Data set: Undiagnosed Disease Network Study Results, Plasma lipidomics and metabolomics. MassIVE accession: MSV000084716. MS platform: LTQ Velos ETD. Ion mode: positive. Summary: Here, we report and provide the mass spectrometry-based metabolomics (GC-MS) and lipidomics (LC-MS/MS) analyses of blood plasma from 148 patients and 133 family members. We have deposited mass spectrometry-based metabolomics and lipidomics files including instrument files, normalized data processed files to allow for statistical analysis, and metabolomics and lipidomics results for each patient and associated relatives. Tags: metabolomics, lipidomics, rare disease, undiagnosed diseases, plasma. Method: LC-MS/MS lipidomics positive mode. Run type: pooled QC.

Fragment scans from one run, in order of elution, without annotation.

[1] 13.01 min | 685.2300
m/z (Th), intensity
668.511, 100
667.550, 66
570.482, 18
627.267, 17
367.061, 17
666.853, 13
496.391, 12
341.383, 12
527.397, 10
670.377, 10
557.217, 10
293.207, 9
285.011, 8
625.747, 8
585.579, 8
183.933, 8
537.157, 8
499.205, 8
356.103, 7
323.206, 7
594.003, 7
335.177, 7
653.454, 7
629.312, 7
355.112, 6
423.343, 6
459.194, 6
559.440, 6
643.533, 5
371.127, 5
597.353, 5
430.174, 5
639.314, 5
533.361, 5
548.590, 5
177.148, 5

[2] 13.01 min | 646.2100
m/z (Th), intensity
597.070, 100
373.088, 41
356.984, 36
611.099, 29
375.106, 22
449.111, 21
359.057, 20
447.156, 18
374.101, 18
358.019, 17
595.756, 16
629.368, 11
448.130, 9
224.981, 8
446.081, 8
581.021, 8
372.095, 7
356.026, 6
628.250, 5
355.018, 5
371.021, 4
224.193, 4
627.472, 3
433.153, 3
479.308, 3
226.042, 3
590.761, 3
223.066, 2
283.224, 2
431.110, 2
376.961, 2
637.865, 2
456.139, 2
239.090, 2
209.084, 2
613.382, 2

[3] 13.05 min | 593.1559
m/z (Th), intensity
355.014, 100
575.456, 41
584.929, 40
371.010, 35
574.469, 13
162.960, 11
533.432, 10
458.762, 8
576.557, 7
508.155, 6
577.284, 6
561.458, 5
557.414, 5
534.580, 5
489.046, 5
535.281, 4
445.065, 4
556.558, 4
547.398, 4
583.841, 4
401.030, 3
391.399, 3
531.713, 3
509.033, 3
463.317, 3
456.999, 3
519.115, 3
377.412, 3
532.641, 3
511.066, 3
537.295, 3
281.026, 3
297.040, 2
405.356, 2
181.094, 2
176.973, 2

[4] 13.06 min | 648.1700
m/z (Th), intensity
598.996, 100
359.016, 30
630.427, 30
588.365, 27
377.086, 26
375.187, 23
631.420, 20
585.422, 19
638.827, 18
358.011, 17
613.179, 17
359.987, 14
629.591, 14
355.117, 13
373.065, 12
559.659, 12
589.541, 12
574.032, 11
562.895, 10
611.708, 10
449.049, 10
357.017, 9
227.016, 9
554.248, 9
183.033, 9
399.331, 8
616.577, 8
479.257, 8
539.365, 7
451.100, 7
513.314, 7
517.401, 7
301.027, 7
374.332, 6
599.711, 6
376.046, 6

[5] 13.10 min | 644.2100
m/z (Th), intensity
594.882, 100
447.117, 31
371.049, 29
609.177, 25
372.992, 22
357.048, 21
355.070, 19
356.038, 19
372.047, 12
445.126, 8
223.021, 8
578.693, 4
446.131, 3
627.496, 3
593.173, 3
431.161, 3
224.094, 3
459.532, 3
595.544, 3
429.155, 2
209.036, 2
225.093, 2
283.084, 2
210.833, 2
600.211, 1
490.587, 1
259.231, 1

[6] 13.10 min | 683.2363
m/z (Th), intensity
665.413, 100
598.048, 96
623.161, 69
609.422, 59
570.589, 58
666.590, 53
459.500, 44
251.127, 43
398.317, 39
674.494, 38
647.270, 33
649.374, 32
555.378, 30
625.339, 29
551.132, 29
620.086, 28
208.029, 28
509.810, 27
247.959, 26
342.366, 26
393.084, 23
589.512, 23
577.873, 22
538.506, 22
540.201, 22
588.340, 21
527.587, 21
648.383, 21
428.998, 20
633.339, 20
371.271, 20
301.170, 20
546.297, 20
565.504, 20
264.257, 19
627.202, 18

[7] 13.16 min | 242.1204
m/z (Th), intensity
224.077, 100
182.087, 91
225.181, 40
183.062, 32
200.217, 29
204.825, 14
184.082, 12
168.065, 12
207.050, 11
95.115, 9
169.017, 9
196.122, 9
154.147, 8
144.076, 7
180.180, 6
223.188, 6
201.115, 6
145.009, 5
164.112, 5
156.108, 5
98.128, 5
206.148, 5
110.021, 4
137.090, 4
139.031, 4
115.023, 3
140.002, 2
83.108, 1

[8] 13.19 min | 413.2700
m/z (Th), intensity
301.063, 100
356.933, 21
395.280, 19
188.945, 6
170.956, 5
353.224, 5
394.284, 4
302.179, 4
396.244, 3
255.208, 3
283.121, 3
223.080, 2
313.105, 2
355.155, 2
339.203, 2
123.050, 2
352.349, 2
370.653, 2
281.081, 2
253.065, 2
359.145, 2
367.189, 2
137.075, 2
328.814, 2
287.337, 2
341.172, 1
185.175, 1
325.188, 1
269.085, 1
183.111, 1
263.164, 1
129.027, 1
225.050, 1
354.262, 1
251.110, 1

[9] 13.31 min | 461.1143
m/z (Th), intensity
255.121, 100
269.137, 67
387.171, 58
237.080, 50
109.101, 41
239.077, 35
343.131, 34
195.100, 34
373.342, 33
442.360, 33
211.094, 32
329.158, 30
357.149, 28
239.119, 27
253.145, 27
389.875, 24
324.809, 24

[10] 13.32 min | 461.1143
m/z (Th), intensity
443.142, 100
429.039, 54
452.796, 41
405.164, 23
387.250, 19
401.068, 17
419.349, 16
403.118, 16
357.043, 14
444.275, 14
417.224, 13
239.143, 13
453.410, 11
404.229, 11
255.184, 10
123.041, 10
425.326, 10
237.038, 9
221.280, 9
306.335, 8
329.131, 7
313.258, 6
398.034, 6
361.290, 6
373.203, 6
415.325, 6
195.187, 5
296.122, 5
209.262, 5
420.171, 5
375.446, 4
321.272, 4
253.044, 4
197.057, 4
399.166, 4
289.203, 4

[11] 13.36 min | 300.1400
m/z (Th), intensity
283.130, 100
282.160, 47
240.088, 28
109.006, 26
265.195, 13
256.020, 11
255.202, 10
187.044, 10
182.198, 9
81.012, 9
139.055, 8
157.072, 8
201.971, 7
267.935, 7
122.940, 6
283.791, 5
206.159, 3
172.125, 3
73.994, 3
149.080, 3
211.902, 3
111.036, 2
222.222, 2
205.062, 2
166.212, 2
114.016, 2
270.218, 2

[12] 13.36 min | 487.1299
m/z (Th), intensity
375.207, 100
431.271, 51
344.976, 23
326.965, 20
371.163, 15
415.035, 12
319.144, 8
320.852, 6
209.081, 4
300.143, 4
330.846, 4
319.108, 4
244.153, 3
190.221, 3
472.874, 3
195.882, 3
329.235, 3
357.156, 3
223.095, 2
105.998, 2
211.909, 2
127.085, 2

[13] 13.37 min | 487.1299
m/z (Th), intensity
431.126, 100
414.957, 39
375.175, 10
469.350, 6
429.194, 3
468.264, 2
399.242, 2
402.043, 2
427.362, 2
357.194, 1
371.096, 1
342.988, 1
431.980, 1
327.091, 1
451.143, 1
471.018, 1

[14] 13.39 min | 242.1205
m/z (Th), intensity
224.112, 100
182.130, 66
225.128, 61
223.168, 20
183.176, 18
200.107, 18
128.028, 13
178.080, 12
184.159, 11
123.036, 11
195.025, 11
214.197, 8
130.951, 8
170.937, 8
155.151, 6
106.072, 6
209.906, 6
154.100, 6
116.081, 6
215.179, 5
206.185, 4
205.178, 4
95.090, 4
124.085, 3
125.093, 3
168.188, 3
172.190, 3
185.063, 3
127.081, 2
180.029, 2
189.045, 2
99.128, 2
197.169, 2
138.000, 2
81.035, 2
105.070, 1

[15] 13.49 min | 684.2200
m/z (Th), intensity
578.991, 100
635.047, 33
561.069, 23
667.463, 21
563.047, 15
634.423, 9
569.435, 8
665.756, 7
429.103, 6
666.555, 4
357.009, 4
599.020, 4
371.197, 4
341.132, 4
415.219, 4
459.232, 3
327.184, 3
624.320, 3
505.096, 3
489.088, 2
589.027, 2
635.924, 2
475.021, 2
633.586, 2
673.040, 2
577.527, 2
380.099, 2
625.496, 2
355.147, 2
600.057, 2
595.217, 1
649.155, 1
607.892, 1
177.006, 1
626.368, 1
343.217, 1

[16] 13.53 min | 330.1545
m/z (Th), intensity
206.999, 100
185.964, 27
313.207, 26
272.149, 24
268.227, 19
145.116, 8
255.269, 6
267.009, 5
302.305, 5
245.002, 5
271.141, 5
256.127, 5
169.043, 5
146.126, 4
258.236, 4
186.945, 3
135.084, 3
284.145, 3
294.283, 3
287.704, 3
281.120, 3
209.199, 2
254.299, 2
175.113, 2
262.287, 2
213.171, 2
295.097, 2
123.006, 2
155.095, 2
200.229, 2
285.223, 2
203.249, 2
183.024, 2
273.021, 1
259.187, 1
208.106, 1

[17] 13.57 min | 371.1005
m/z (Th), intensity
285.010, 100
355.070, 87
266.999, 50
281.051, 10
299.061, 6
149.045, 5
339.038, 4
268.979, 4
91.057, 2
223.064, 1

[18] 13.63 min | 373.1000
m/z (Th), intensity
357.068, 100
287.007, 84
268.996, 43
285.010, 19
286.010, 19
267.000, 10
267.999, 8
283.049, 7
301.061, 4
270.974, 4
149.045, 4
186.058, 4
341.040, 4
208.869, 3
239.895, 2
248.930, 2
154.887, 2

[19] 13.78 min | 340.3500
m/z (Th), intensity
323.290, 100
305.272, 52
322.317, 12
304.301, 6
303.298, 4
199.158, 3
270.189, 3
284.246, 3
213.229, 3
256.202, 2
241.300, 2
255.265, 2
150.050, 2
242.205, 2
97.011, 2
111.076, 2
109.060, 2
170.114, 2
214.187, 2
228.262, 2
227.246, 2
269.117, 2
137.052, 2
112.034, 2
138.102, 2
95.108, 2
136.091, 1
123.018, 1
185.136, 1
96.093, 1
165.076, 1
158.072, 1
212.247, 1
226.133, 1
206.161, 1
192.165, 1

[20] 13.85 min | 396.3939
m/z (Th), intensity
378.306, 100
298.190, 94
284.122, 83
376.299, 76
354.277, 55
379.342, 50
312.220, 50
171.995, 44
336.221, 42
337.309, 38
185.941, 37
256.135, 34
123.152, 29
242.187, 27
230.178, 25
340.382, 24
228.137, 20
270.256, 19
211.157, 18
281.156, 18
285.346, 17
267.261, 16
311.128, 15
338.161, 15
343.013, 15
209.209, 14
380.202, 14
291.249, 14
283.195, 14
272.154, 14
361.304, 13
124.064, 13
194.108, 13
351.263, 13
309.329, 13
334.361, 13

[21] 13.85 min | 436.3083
m/z (Th), intensity
376.289, 100
436.310, 98
394.299, 25
98.975, 4

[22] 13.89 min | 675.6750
m/z (Th), intensity
184.073, 100
185.077, 32
338.341, 18
186.077, 13
321.317, 7
303.304, 4
124.999, 3
462.873, 3
573.362, 3
605.328, 3
91.112, 2
594.951, 2
426.359, 2
540.677, 2
97.116, 2

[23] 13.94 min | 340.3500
m/z (Th), intensity
323.335, 100
305.301, 48
322.334, 12
304.285, 4
256.245, 4
303.321, 4
284.267, 4
270.297, 3
227.192, 3
242.263, 3
228.219, 3
255.215, 2
97.031, 2
185.158, 2
213.234, 2
157.196, 2
241.269, 2
199.246, 2
214.247, 2
129.061, 2
137.072, 2
111.047, 2
200.218, 1
171.113, 1
109.056, 1
193.176, 1
283.336, 1
122.999, 1
186.209, 1
112.095, 1
164.041, 1
221.231, 1
206.192, 1
114.108, 1
212.256, 1
150.037, 1

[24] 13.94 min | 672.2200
m/z (Th), intensity
237.079, 100
355.070, 84
327.093, 27
163.060, 24
311.098, 23
281.051, 20
221.084, 17
299.062, 15
415.036, 13
149.045, 7
400.985, 7
401.111, 6
239.095, 6
489.055, 5
429.088, 4
181.071, 4
285.010, 4
297.045, 2
341.019, 2
359.029, 2
385.117, 2
147.065, 2
225.043, 2
253.075, 2
267.000, 2
418.995, 2
577.128, 1
326.972, 1
167.055, 1
207.032, 1

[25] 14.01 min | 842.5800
m/z (Th), intensity
824.549, 100
757.398, 33
806.434, 30
782.527, 23
783.541, 23
823.704, 23
695.500, 19
796.646, 17
798.325, 15
786.963, 14
184.039, 12
697.629, 11
507.534, 11
780.666, 11
814.732, 10
731.379, 9
593.465, 9
825.566, 9
833.937, 9
826.301, 8
727.992, 8
544.279, 7
287.009, 7
297.290, 7
328.038, 7
657.641, 7
784.225, 7
516.279, 7
789.667, 6
549.240, 6
803.469, 6
758.420, 6
227.168, 6
570.171, 6
714.388, 6
709.684, 6

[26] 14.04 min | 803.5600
m/z (Th), intensity
219.174, 100
220.178, 79
221.181, 17
184.073, 9
203.142, 2
204.145, 2
169.879, 1
109.963, 1
212.855, 1
255.205, 1
311.801, 1
105.026, 1
665.628, 1

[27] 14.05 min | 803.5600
m/z (Th), intensity
219.112, 100
220.136, 71
786.418, 27
221.094, 17
785.663, 15
730.386, 7
204.048, 6
203.066, 5
729.648, 5
784.551, 4
562.109, 2
561.089, 2
505.150, 2
559.938, 2
618.202, 1
674.298, 1
728.538, 1
205.057, 1
506.166, 1

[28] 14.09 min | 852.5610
m/z (Th), intensity
767.505, 100
834.724, 97
793.689, 94
816.667, 88
835.390, 70
794.529, 57
820.581, 52
735.444, 45
517.485, 44
763.598, 39
548.311, 38
707.581, 37
792.571, 36
789.444, 34
390.270, 31
833.586, 31
626.523, 29
808.573, 29
391.305, 27
372.145, 27
466.210, 24
698.696, 24
604.798, 24
423.273, 22
573.780, 22
572.135, 22
640.477, 21
637.685, 20
825.494, 20
496.773, 20
663.171, 19
612.790, 19
620.466, 18
669.628, 18
731.369, 18
433.447, 18

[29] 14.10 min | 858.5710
m/z (Th), intensity
640.147, 100
799.391, 93
822.569, 59
840.530, 40
421.990, 39
826.261, 31
800.703, 19
742.026, 17
604.293, 16
839.855, 15
798.480, 14
675.360, 14
685.682, 14
841.530, 13
773.409, 11
808.542, 11
842.608, 9
812.532, 9
407.353, 8
794.559, 8
471.047, 8
768.610, 8
774.150, 8
511.024, 7
386.067, 7
763.634, 7
653.637, 7
584.384, 7
786.486, 6
782.558, 6
836.559, 6
283.007, 6
409.275, 6
622.281, 6
616.391, 5
391.035, 5

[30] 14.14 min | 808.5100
m/z (Th), intensity
808.514, 100
370.174, 44
589.344, 38
371.177, 31
152.007, 17
588.341, 15
219.174, 10
241.156, 10
590.348, 7
220.178, 6
242.160, 5
372.180, 4

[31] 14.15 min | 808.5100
m/z (Th), intensity
589.294, 100
370.133, 55
588.380, 44
371.098, 39
590.259, 21
241.083, 10
242.082, 5
372.106, 5
587.746, 2

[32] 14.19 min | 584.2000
m/z (Th), intensity
237.079, 100
239.076, 55
238.080, 33
313.096, 6
311.098, 5
312.099, 3
163.061, 2

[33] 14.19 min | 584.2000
m/z (Th), intensity
535.114, 100
237.057, 23
239.064, 17
534.325, 13
238.081, 9
373.153, 5
313.100, 3
311.083, 2
371.092, 2
372.091, 2
533.060, 2
312.113, 1
357.085, 1

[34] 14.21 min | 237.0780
m/z (Th), intensity
219.116, 100
104.051, 65
218.180, 39
161.112, 25
195.122, 18
194.066, 16
179.054, 15
177.001, 10
178.020, 9
181.077, 6
165.167, 6
89.081, 4
132.082, 3

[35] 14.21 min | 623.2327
m/z (Th), intensity
567.260, 100
511.262, 14
604.485, 11
615.129, 8
605.521, 8
538.134, 6
563.396, 5
567.927, 5
269.282, 4
337.309, 4
263.231, 3
509.238, 3
490.338, 3
199.244, 3
539.022, 3
578.475, 3
339.231, 2
273.728, 2
270.255, 2
613.973, 2
493.464, 2
265.165, 2
403.476, 2
435.190, 2
480.999, 2
354.994, 2
503.202, 2
447.415, 2
185.091, 2
547.178, 2
392.252, 2
409.341, 2
565.346, 2
535.002, 2
433.154, 2
295.193, 2

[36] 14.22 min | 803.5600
m/z (Th), intensity
219.174, 100
220.178, 78
184.073, 15
221.181, 14
203.142, 2
612.113, 2
204.147, 2
436.498, 2
410.851, 2
361.335, 2
460.823, 2
201.917, 2
492.180, 2
259.024, 2
190.995, 1
130.146, 1
280.851, 1
290.986, 1
182.047, 1
94.916, 1

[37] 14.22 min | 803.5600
m/z (Th), intensity
219.112, 100
220.126, 70
786.464, 26
221.210, 15
785.657, 13
730.330, 9
203.138, 5
204.078, 5
784.495, 4
729.212, 3
561.288, 2
562.177, 2
506.149, 1
184.021, 1
504.489, 1
673.710, 1
413.272, 1

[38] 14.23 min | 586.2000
m/z (Th), intensity
537.069, 100
238.998, 19
536.235, 13
237.023, 10
238.022, 8
241.011, 6
240.007, 6
375.003, 4
373.036, 3
313.034, 2
535.016, 2
374.010, 1
313.997, 1
315.041, 1
311.080, 1

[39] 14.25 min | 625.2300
m/z (Th), intensity
387.194, 100
607.576, 32
569.104, 23
565.553, 22
608.532, 20
331.214, 19
228.886, 16
527.560, 15
425.284, 12
341.346, 11
567.258, 11
481.275, 10
606.180, 10
485.423, 10
285.063, 8
541.219, 7
589.465, 7
513.353, 7
357.333, 6
251.294, 6
307.108, 6
520.760, 6
538.529, 6
548.343, 6
394.251, 6
588.266, 5
163.148, 5
506.015, 5
569.913, 5
495.246, 5
202.159, 4
314.387, 4
391.207, 4
540.176, 4
615.438, 4
459.411, 4

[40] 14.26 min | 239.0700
m/z (Th), intensity
132.990, 100
221.248, 99
89.091, 83
181.177, 49
225.008, 49
193.179, 45
222.028, 32
211.264, 27
197.110, 24
121.096, 21
177.177, 21
179.858, 17
104.072, 17
119.110, 16
74.093, 10
212.040, 9
125.119, 5
